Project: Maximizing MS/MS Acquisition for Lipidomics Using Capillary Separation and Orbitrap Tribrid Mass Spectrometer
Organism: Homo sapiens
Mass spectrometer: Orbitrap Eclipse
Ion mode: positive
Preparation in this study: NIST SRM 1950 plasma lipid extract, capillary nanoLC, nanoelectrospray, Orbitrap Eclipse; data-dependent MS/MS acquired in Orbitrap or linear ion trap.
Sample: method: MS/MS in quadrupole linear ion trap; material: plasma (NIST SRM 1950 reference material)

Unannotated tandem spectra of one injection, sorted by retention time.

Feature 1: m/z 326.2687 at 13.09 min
peak_mz,I(rel)
56.9540,50
58.9210,100
71.0010,41
83.0161,12
85.0750,20
88.9941,10
95.0980,26
100.1260,15
114.9210,10
117.0200,27
122.8691,12
136.0921,15
179.0091,12
180.0250,10
182.9950,33
195.0441,12
207.1190,26
209.2060,25
209.9310,21
210.2680,19
221.0591,14
225.0840,12
236.8780,15
238.1130,51
245.1970,17
266.0820,11
270.2930,11
308.1210,18

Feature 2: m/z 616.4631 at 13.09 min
peak_mz,I(rel)
80.8760,22
89.0990,74
98.8640,18
119.0690,33
121.0011,19
133.0291,100
177.1351,66
216.1681,32
218.8830,20
225.2310,18
247.2030,19
273.3421,21
337.2720,25
359.8210,36
366.7330,19
434.3470,23
436.2891,20
456.1281,26
485.9660,18
517.1650,19
520.4841,22
535.4490,29
556.8770,19
560.4710,34
563.1240,21
570.3900,19
581.3961,42
599.3571,57

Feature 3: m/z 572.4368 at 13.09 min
peak_mz,I(rel)
67.0330,4
71.0180,4
85.0260,10
88.9770,15
109.1250,14
119.1130,7
119.9470,5
122.9880,3
133.1000,21
155.0550,12
173.1770,9
177.1030,12
202.0920,3
229.2101,5
273.1060,4
357.0571,3
371.1850,5
383.1920,100
555.3461,6

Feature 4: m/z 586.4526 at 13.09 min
peak_mz,I(rel)
87.0080,12
89.0180,61
102.0880,11
110.9820,8
119.0860,27
120.1491,7
123.0081,6
133.0511,48
177.0031,29
195.1220,13
199.1891,8
202.0750,8
202.9400,12
239.0490,8
247.1150,6
282.9550,8
285.2241,12
371.3510,17
397.3590,6
407.2010,9
425.3620,9
451.1380,20
452.1411,100
452.7371,14
471.4100,6
486.5021,11
568.0151,9
569.2620,7

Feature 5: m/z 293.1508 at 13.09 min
peak_mz,I(rel)
57.0011,23
122.9980,6
160.9890,37
165.0200,15
175.1230,10
179.0470,6
203.1201,34
221.0621,100

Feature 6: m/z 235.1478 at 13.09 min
peak_mz,I(rel)
56.9950,42
81.0340,2
91.0680,8
95.0321,3
101.0760,2
105.0330,4
109.0751,2
119.1010,2
121.0950,2
123.0711,3
133.0370,2
161.1060,2
175.1650,2
179.0891,37
217.1910,2
235.1501,100

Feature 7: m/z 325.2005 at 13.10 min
peak_mz,I(rel)
56.9850,21
69.0201,11
70.9090,12
81.0790,8
83.0650,13
95.0970,8
96.9491,12
98.9680,8
109.1140,11
111.1420,10
123.1081,14
132.9851,9
135.0220,8
149.0661,12
151.0290,6
153.1280,7
171.1380,6
194.9501,7
207.1430,7
209.0930,100
219.1100,10
223.0370,10
237.0880,97
251.1110,19
269.1770,23
279.1900,9
293.0520,13
307.0840,25

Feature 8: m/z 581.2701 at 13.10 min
peak_mz,I(rel)
93.0520,10
118.1481,15
119.0550,100
120.0630,31
123.1240,12
124.0590,11
132.9730,14
133.8931,20
134.9981,27
153.1260,9
184.0800,13
266.0141,12
268.0230,21
312.0751,17
328.9531,10
359.0421,9
382.1891,29
413.2720,11
437.2580,9
441.1530,17
494.2261,9
504.3020,12
505.3410,12
522.2520,15
528.9460,10
529.4280,10
538.6251,16
564.3701,22

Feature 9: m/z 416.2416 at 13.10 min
peak_mz,I(rel)
119.0701,100
120.0581,59
121.0291,14
135.0650,4

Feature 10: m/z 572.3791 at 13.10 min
peak_mz,I(rel)
71.0700,5
86.9950,3
89.0021,13
108.9560,8
133.0200,11
155.0030,7
173.1100,5
383.2540,100
545.7920,3
555.2581,4

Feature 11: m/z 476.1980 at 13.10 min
peak_mz,I(rel)
81.0950,26
83.9771,20
102.1001,52
123.0930,50
166.9430,28
184.1020,30
193.1241,17
202.0950,100
203.0571,18
222.0641,19
223.0190,40
225.0660,44
226.1520,19
227.0740,22
227.9510,15
239.0880,19
240.1280,20
241.0560,37
284.1631,34
285.1251,37
296.9710,16
298.0441,25
299.9790,23
300.9091,16
301.9750,20
371.0890,15
372.1380,24
461.1871,23

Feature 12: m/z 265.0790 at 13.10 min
peak_mz,I(rel)
54.9240,16
56.9731,100
67.0270,18
68.9930,31
71.0010,13
75.0390,20
81.0240,31
83.0500,28
84.9740,19
95.0990,31
107.1060,30
109.0720,29
111.0550,18
123.0530,26
133.1060,48
134.9950,42
149.0090,23
151.0030,16
153.1790,23
162.9851,23
177.1240,27
189.0831,13
191.1391,13
205.1031,24
208.9921,14
219.0871,20
229.1350,21
247.0510,15

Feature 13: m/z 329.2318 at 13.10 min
peak_mz,I(rel)
56.9381,7
81.0580,4
83.1011,9
95.0550,5
97.0430,9
99.0151,100
101.0650,7
107.0841,4
108.9991,8
111.0751,13
120.9220,6
123.1490,4
129.0061,8
135.0901,4
137.0561,5
167.1631,4
175.1611,5
176.9310,7
186.9980,5
220.9921,5
221.8820,4
225.8920,5
227.1790,6
239.0010,8
240.0971,7
269.1541,4
272.9410,4
311.2170,7

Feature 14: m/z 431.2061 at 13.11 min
peak_mz,I(rel)
68.8841,4
73.0561,16
74.9740,8
83.0210,4
91.0240,11
98.9000,100
107.0620,6
119.0900,37
120.1000,9
123.0531,9
133.0650,86
135.0100,10
148.9761,8
209.0710,17
210.9120,13
216.0180,13
217.0771,15
225.0031,4
227.0080,5
313.1381,4
320.8331,6
325.8800,6
342.9780,6
360.3710,6
360.9311,28
361.3181,5
395.1190,7
413.0130,16

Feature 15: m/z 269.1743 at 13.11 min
peak_mz,I(rel)
54.9740,36
56.9791,14
68.9921,19
71.0250,4
81.0580,10
83.0690,11
85.0841,7
95.0721,10
97.0650,7
98.9781,100
107.0630,6
109.1020,22
111.0590,6
121.0800,7
123.0940,11
125.0610,5
127.1671,3
135.1400,6
137.0370,9
149.0600,5
151.1390,4
163.0901,5
181.0840,4
191.0820,3
209.1100,8
212.9660,5
251.0941,5

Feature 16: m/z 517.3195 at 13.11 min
peak_mz,I(rel)
85.0530,27
103.1200,100
119.0480,91
121.0640,18
123.0370,45
135.0661,19
184.0820,28
201.9470,53
220.8980,45
224.9960,76
239.0980,60
284.3120,35
284.6990,25
285.0960,33
295.2840,21
327.0520,18
334.8031,39
354.8320,17
355.1530,21
391.9940,29
392.2950,25
425.8380,22
443.4140,18
446.1260,29
450.6720,27
457.2540,17
485.2010,42
499.2671,19

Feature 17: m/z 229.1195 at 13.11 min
peak_mz,I(rel)
55.0340,12
56.9631,8
67.0580,3
69.0320,23
71.0940,3
74.0760,3
81.0681,3
83.0920,5
85.0810,3
87.9800,8
95.0830,8
97.0721,3
101.0470,3
105.0190,6
107.9690,20
109.0410,7
111.0160,2
115.0830,8
123.1101,3
131.1300,3
142.1880,3
145.1930,4
151.0750,8
159.0061,3
173.0800,4
183.1090,3
187.0680,4
229.1230,100

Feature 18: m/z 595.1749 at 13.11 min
peak_mz,I(rel)
73.9300,12
95.0040,13
119.0111,65
120.0530,20
120.9131,29
133.0880,42
137.0690,10
160.9580,17
163.0090,13
213.0350,76
244.9471,10
247.2030,10
255.2181,13
284.8600,11
319.0040,10
324.2720,12
344.1940,18
357.0220,11
388.3170,15
409.1050,100
461.7601,13
473.0481,13
501.0471,21
532.5840,12
551.3580,19
577.0181,16
577.4341,21
578.3340,10

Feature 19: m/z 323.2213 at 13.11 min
peak_mz,I(rel)
68.9700,37
71.0590,27
81.0661,27
83.0341,40
93.0960,31
98.9540,71
107.0390,36
109.0470,51
110.9761,30
121.0760,45
122.9960,69
125.0311,27
131.1600,38
132.9740,59
135.0060,35
137.1151,40
143.1710,28
145.1021,46
171.2000,29
189.0660,32
193.1020,39
206.9941,33
211.1610,29
221.1510,31
235.0500,34
263.2430,63
291.1820,27
305.3310,100

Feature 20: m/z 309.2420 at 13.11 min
peak_mz,I(rel)
56.9590,38
58.9230,100
81.0970,11
82.9950,13
85.0220,27
107.0641,7
109.1391,14
115.1090,23
121.0530,5
123.1050,44
127.0930,6
133.1030,14
135.1030,6
137.0500,6
145.0801,9
149.1551,5
150.9301,5
161.0681,10
175.0850,8
179.0800,16
192.9750,8
196.8450,14
207.1201,21
221.1190,35
245.0470,5
249.1150,9
253.1120,11
263.1530,5

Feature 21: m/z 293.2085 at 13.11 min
peak_mz,I(rel)
56.9901,7
80.9780,4
95.0801,4
100.9840,19
101.8990,4
108.9970,4
122.9891,100
149.0030,8
197.0640,18
233.1800,5
237.2280,4
275.1320,4

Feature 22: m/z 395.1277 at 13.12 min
peak_mz,I(rel)
56.9950,8
58.9760,8
66.9371,6
81.0550,11
95.0160,14
97.0550,7
98.9460,7
104.9580,25
107.0730,11
119.1010,7
121.0550,100
122.9601,13
133.0610,27
135.1530,9
168.9261,8
197.1271,23
209.1140,8
215.0460,9
225.0800,44
231.1101,10
251.2381,9
260.9850,8
292.9740,8
301.1780,59
317.0320,19
335.1150,48
359.4270,14
377.3000,30

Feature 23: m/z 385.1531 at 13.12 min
peak_mz,I(rel)
73.0980,10
82.9510,8
91.0180,15
149.0141,10
150.9371,9
161.9660,15
166.9970,7
174.1240,7
175.0280,26
221.0700,11
223.0860,25
224.9901,30
225.9770,13
227.0360,46
228.0110,9
229.1150,10
231.1490,11
240.1590,7
240.9931,18
245.8361,7
246.1540,12
274.9980,7
298.0570,9
298.9070,8
301.1120,10
326.9990,8
331.2170,100
369.0880,7

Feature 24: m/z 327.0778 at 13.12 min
peak_mz,I(rel)
54.9831,6
56.9830,19
73.0170,9
81.0130,10
85.0941,6
90.9680,4
94.9951,6
98.8900,38
102.1040,5
123.1330,8
153.0710,9
153.8600,6
161.1101,5
163.0100,7
202.1450,8
216.1271,5
221.0571,80
225.1000,35
229.0661,8
233.0660,6
234.1110,9
239.0961,100
239.8541,5
251.1720,6
251.8410,6
282.2271,9
293.2220,5
310.0231,5

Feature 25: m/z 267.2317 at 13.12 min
peak_mz,I(rel)
54.9450,22
56.9921,100
69.0510,43
81.0220,48
83.0040,33
85.0790,39
95.1131,53
99.0031,45
100.9910,37
106.9880,21
109.1390,59
121.1610,29
123.1401,62
133.1090,63
135.1320,25
136.9900,36
149.1250,21
151.0231,36
155.1190,21
161.0430,28
165.0361,32
179.1190,35
189.0741,23
193.1411,34
207.0851,56
211.1280,25
225.0320,35
249.1530,58

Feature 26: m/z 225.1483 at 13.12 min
peak_mz,I(rel)
54.8941,100
56.9621,6
68.9481,6
71.0600,3
78.9980,12
81.0470,37
95.0561,6
105.0041,31
109.0080,4
123.0420,3
147.0370,4

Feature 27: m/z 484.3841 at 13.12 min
peak_mz,I(rel)
56.9670,34
71.0680,45
81.0770,36
84.0241,35
88.0110,22
89.0530,98
102.0781,46
123.1620,93
124.1090,38
133.0600,96
177.1090,29
184.0520,72
202.1600,100
203.1260,30
216.1131,71
235.0900,21
284.6910,64
285.2380,89
285.7140,30
327.2780,25
335.1941,41
384.3661,38
392.1871,21
412.7530,71
413.1551,39
431.1761,34
450.8090,34
467.4230,38

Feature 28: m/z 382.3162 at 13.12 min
peak_mz,I(rel)
57.0400,64
68.9940,32
70.9500,32
85.0021,56
86.9300,51
101.0790,100
102.0770,48
117.0850,48
120.9280,33
125.0511,31
133.0381,57
133.9490,38
137.9800,39
165.0451,35
166.0510,29
177.1851,49
184.1450,49
185.0920,43
192.9750,31
200.0220,39
202.1230,71
213.0370,62
214.0031,34
240.9120,85
322.0970,42
325.3750,30
346.1990,74
364.3950,55

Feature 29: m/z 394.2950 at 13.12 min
peak_mz,I(rel)
59.9920,20
81.0451,14
84.9511,100
95.0710,22
96.9701,14
106.9890,12
109.1340,17
115.0260,11
119.1030,12
120.9890,14
123.1330,14
123.9811,16
131.0750,10
136.0141,34
148.9350,8
149.8810,9
150.9421,11
191.1840,9
202.1830,22
206.1211,10
215.2450,14
282.0410,8
292.1940,10
300.2691,11
334.3251,11
337.9960,9
352.3050,11
376.2050,10

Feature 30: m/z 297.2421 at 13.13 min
peak_mz,I(rel)
57.0211,43
68.9520,35
69.9840,19
71.0120,28
71.9451,22
72.9510,19
81.0950,49
83.0510,36
83.9700,20
85.0171,31
92.0880,19
93.0141,30
97.0421,34
109.0741,27
123.1601,33
133.0470,54
134.0360,81
135.0211,26
148.9910,19
149.9351,20
207.2051,22
226.0230,59
226.9920,60
227.9150,87
280.1660,100
281.1400,25
282.0410,71
283.9780,57

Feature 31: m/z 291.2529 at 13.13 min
peak_mz,I(rel)
57.0231,42
71.0340,11
81.0630,9
82.9700,10
85.0530,16
89.1060,12
105.0590,22
107.0831,12
120.9911,100
123.0780,24
135.0631,15
136.9410,12
144.9330,10
147.1110,11
149.1221,15
164.0180,24
164.9490,29
175.0410,13
181.0840,10
197.0690,36
213.0790,11
217.0930,15
231.1380,18
235.1100,11
245.0621,13
249.1650,10
263.1340,11
273.2750,35

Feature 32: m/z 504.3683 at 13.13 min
peak_mz,I(rel)
85.1210,20
85.9250,24
88.0811,25
89.0920,62
90.1170,34
91.0591,15
119.0750,40
121.0760,56
133.0540,52
135.1000,18
141.9961,23
147.1040,15
150.0581,22
165.0350,23
177.0850,19
199.0901,15
205.1870,21
209.2190,26
249.1580,47
290.2920,100
293.0570,17
299.9900,22
300.3670,14
309.2440,15
314.0150,17
363.2380,17
403.3051,28
486.4120,25

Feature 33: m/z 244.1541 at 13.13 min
peak_mz,I(rel)
54.9460,86
57.0300,5
58.0120,6
69.0531,4
72.9410,27
83.0570,100
85.0830,14
94.9860,5
102.8731,6
109.0230,5
112.0100,15
116.9200,4
129.9470,9
132.0310,9
134.0980,5
134.9531,4
157.9030,10
160.0260,48
162.0760,8
163.1150,6
169.9161,5
173.1700,4
188.0410,11
198.2500,4
202.0980,6
215.9660,20
225.8690,4
226.2791,12

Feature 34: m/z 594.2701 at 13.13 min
peak_mz,I(rel)
82.8830,14
111.1310,9
119.0880,100
123.1250,9
133.1570,38
162.9291,12
184.0831,7
185.0251,6
229.0621,7
279.0050,5
279.3100,7
285.2020,7
301.2301,6
310.8100,6
340.2180,5
347.8580,5
359.3011,5
389.1230,5
445.2010,5
450.3801,6
476.2940,6
515.8320,5
516.4111,5
523.3481,9
564.3420,6
576.0580,9
577.1520,15
578.1140,5

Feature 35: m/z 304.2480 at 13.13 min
peak_mz,I(rel)
54.9860,4
56.9340,4
58.0000,30
69.0210,24
71.0260,4
80.9730,4
91.0250,100
95.1030,3
99.0100,7
105.0481,3
111.1151,58
113.0291,9
123.0880,4
212.2570,94
214.8461,4
256.2981,6
286.1100,5
287.1960,4

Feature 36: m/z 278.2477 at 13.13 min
peak_mz,I(rel)
56.9951,54
57.9950,17
60.0261,39
67.0060,11
81.0090,13
94.9990,19
109.0340,13
115.0081,10
121.1230,20
122.1030,10
133.0850,9
159.0800,10
161.0401,9
161.9750,15
163.0060,16
165.0250,20
166.0050,31
180.1620,19
190.1270,10
193.8451,10
194.2120,9
221.1101,31
222.0491,100
232.1280,9
235.1140,8
236.1671,48
260.1260,8
261.0981,17

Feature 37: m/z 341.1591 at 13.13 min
peak_mz,I(rel)
54.9221,21
56.9460,5
57.8910,3
68.9120,4
71.0500,4
73.0510,93
81.0400,10
91.0090,100
93.0820,3
95.0090,7
99.0971,93
107.1170,3
108.9291,3
121.0770,5
123.0420,7
137.1580,4
146.9710,3
163.0421,3
177.0470,7
202.2050,3
221.0590,4
229.0290,4
269.1360,4
281.0461,3
285.0580,4
313.2701,4
323.1880,16
324.9370,37

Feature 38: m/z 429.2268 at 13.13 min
peak_mz,I(rel)
69.0320,4
71.0090,9
73.0491,22
81.0130,4
99.0090,32
119.1121,96
121.1150,5
123.0420,6
132.9901,100
139.1490,7
140.0780,9
141.0640,5
149.0130,24
167.0271,7
185.0401,5
186.1161,8
203.0890,31
204.0721,20
205.0850,16
208.9590,10
231.0860,4
324.9581,4
331.1050,16
341.0461,11
359.0130,74
373.0871,6
387.0550,4
410.9890,7

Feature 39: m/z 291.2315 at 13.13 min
peak_mz,I(rel)
57.0070,32
68.9781,9
80.9900,12
82.9700,8
85.0291,13
89.0130,9
95.0621,14
105.0340,21
107.0760,9
108.9881,18
121.0181,100
123.0150,21
135.0300,13
147.0430,9
149.0780,16
163.1241,10
163.8841,11
164.9850,32
175.0120,19
179.0190,11
181.0840,8
197.0681,51
216.9890,8
231.1200,8
245.1730,9
248.9020,8
255.1591,12
273.1901,25

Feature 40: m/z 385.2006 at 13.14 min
peak_mz,I(rel)
72.9290,14
80.9650,3
91.0610,15
99.0871,10
102.1190,6
119.0721,28
123.0910,3
149.0000,20
167.0070,16
202.0741,5
221.1140,42
225.0300,100
227.0350,14
239.0300,47
244.0441,4
281.0731,5
285.2330,4
295.1070,14
299.0110,23
313.0410,5

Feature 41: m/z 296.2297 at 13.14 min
peak_mz,I(rel)
56.9300,12
57.9780,4
58.9130,5
69.0851,4
73.0510,24
73.9741,7
81.0580,5
85.0080,4
87.0060,9
91.0031,19
92.1040,8
95.0670,5
97.0380,3
123.0430,7
132.9670,4
133.9920,4
137.0710,3
163.1390,4
166.0931,4
194.1150,3
222.1320,9
223.0820,5
224.9860,49
225.9821,100
226.9800,11
228.0130,14
268.0330,5
278.1480,11

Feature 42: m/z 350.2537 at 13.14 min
peak_mz,I(rel)
56.9371,12
81.0540,10
94.9010,7
98.9870,21
115.1301,10
123.1310,17
132.9590,65
135.0830,12
140.0871,6
142.1160,14
143.0830,33
147.1360,18
159.0190,8
171.0890,100
177.0560,32
184.1330,12
198.0401,7
202.1310,22
209.1931,15
216.1201,16
229.7670,10
243.1291,12
250.0430,12
252.0221,9
262.1441,8
315.2810,9
332.0270,10
333.1471,10

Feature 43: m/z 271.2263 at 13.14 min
peak_mz,I(rel)
55.0140,41
56.9910,100
57.9060,79
69.0571,57
71.0700,56
81.0261,60
83.1060,31
84.0631,38
85.0930,40
95.0950,81
97.1040,35
104.0630,51
109.1091,66
123.0460,64
124.0980,23
130.1640,26
150.9180,31
153.0871,43
161.0030,26
190.0931,27
193.9520,33
201.0871,21
209.1340,20
226.1440,31
230.0000,33
237.1440,32
254.2601,46
255.1541,27

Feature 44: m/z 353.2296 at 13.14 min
peak_mz,I(rel)
54.9690,37
57.0100,69
68.9791,42
81.0110,57
83.0001,44
95.0540,41
97.0131,40
99.0400,73
100.0281,34
109.0971,29
111.0860,35
120.9891,32
123.0740,52
133.1481,29
135.0920,32
139.1700,29
141.1160,27
165.0160,33
186.9851,25
189.0711,30
195.0390,23
220.9820,22
237.0530,26
279.1710,27
293.1760,35
297.0120,56
317.0451,30
335.1141,100

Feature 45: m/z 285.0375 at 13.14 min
peak_mz,I(rel)
54.9951,49
56.9180,75
62.8931,40
67.0100,31
71.0411,48
81.0671,77
83.1181,38
84.0220,80
84.9921,72
88.0780,38
95.0800,51
97.0290,31
99.0650,100
108.9590,56
123.1610,45
142.1040,48
143.0320,62
143.9600,86
159.9330,92
183.0951,31
202.2041,36
222.8980,41
225.0270,40
239.2841,35
242.9960,35
257.2650,32
267.0230,79
269.0270,96

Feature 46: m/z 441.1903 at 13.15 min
peak_mz,I(rel)
98.9990,68
100.0260,17
102.0691,50
120.1561,100
123.1181,62
124.0591,13
133.1490,11
135.0771,18
143.1561,11
149.1181,13
184.1340,19
202.1540,24
216.1340,32
228.1461,20
234.2050,23
285.0110,35
291.3361,22
291.7830,15
300.1201,11
301.1140,19
315.1250,10
335.2400,62
353.0330,20
382.1610,17
389.2151,17
406.3161,17
424.2340,13
425.3030,14

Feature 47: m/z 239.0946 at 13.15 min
peak_mz,I(rel)
56.9280,48
57.9800,25
68.9281,35
72.9680,22
80.9940,18
83.0671,32
84.9730,14
88.9201,13
91.1190,21
95.9761,20
106.0041,17
109.0470,23
111.0520,24
119.0800,14
133.0870,20
137.9450,19
149.9431,15
156.0040,20
158.0460,31
180.0240,16
184.0090,14
194.0380,20
197.1391,18
198.0240,29
211.9711,22
222.1630,100
223.1600,16
225.0510,19

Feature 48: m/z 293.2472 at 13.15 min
peak_mz,I(rel)
56.9760,4
101.0510,20
102.0530,3
123.0190,100
149.0460,8
181.0081,4
196.9600,14
202.0780,3
219.1200,3
233.1380,4
237.0870,4
275.2110,3

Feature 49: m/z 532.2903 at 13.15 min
peak_mz,I(rel)
80.9641,13
83.0090,12
102.0490,16
117.1280,14
119.0790,100
123.1620,28
129.0680,19
133.0040,60
135.0031,21
159.0690,16
216.1451,19
245.1770,12
251.2190,18
267.1371,38
278.9910,19
285.0770,12
291.1800,15
335.1971,12
391.1740,14
393.9250,17
405.0680,12
412.9010,11
413.2260,20
427.2540,10
472.1911,14
486.2831,12
514.2930,16
515.2170,12

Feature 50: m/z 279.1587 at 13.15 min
peak_mz,I(rel)
55.0481,6
56.9190,16
60.9510,7
67.0611,4
68.9680,18
71.0271,6
73.0090,9
81.1171,7
82.9930,12
85.0460,8
91.1140,12
97.0020,5
105.0571,4
107.1080,28
109.0180,7
111.0790,7
119.1340,7
123.0680,10
133.0320,100
135.0630,38
148.9850,4
151.0450,9
161.1670,4
165.1100,4
263.2700,7
265.0180,8
266.8160,7
267.1440,9

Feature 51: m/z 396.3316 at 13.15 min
peak_mz,I(rel)
56.9650,10
59.9960,20
69.0570,8
70.9721,18
81.0820,6
84.9620,100
89.0460,44
95.0090,15
97.0330,8
101.0080,22
109.0700,8
121.1230,19
123.0810,14
135.1550,6
137.9641,7
144.0290,6
150.9201,9
177.0010,7
179.9601,7
197.0631,13
201.8140,6
226.1070,6
235.1791,6
239.1760,9
250.2681,8
296.1481,5
302.0160,6
378.2640,7
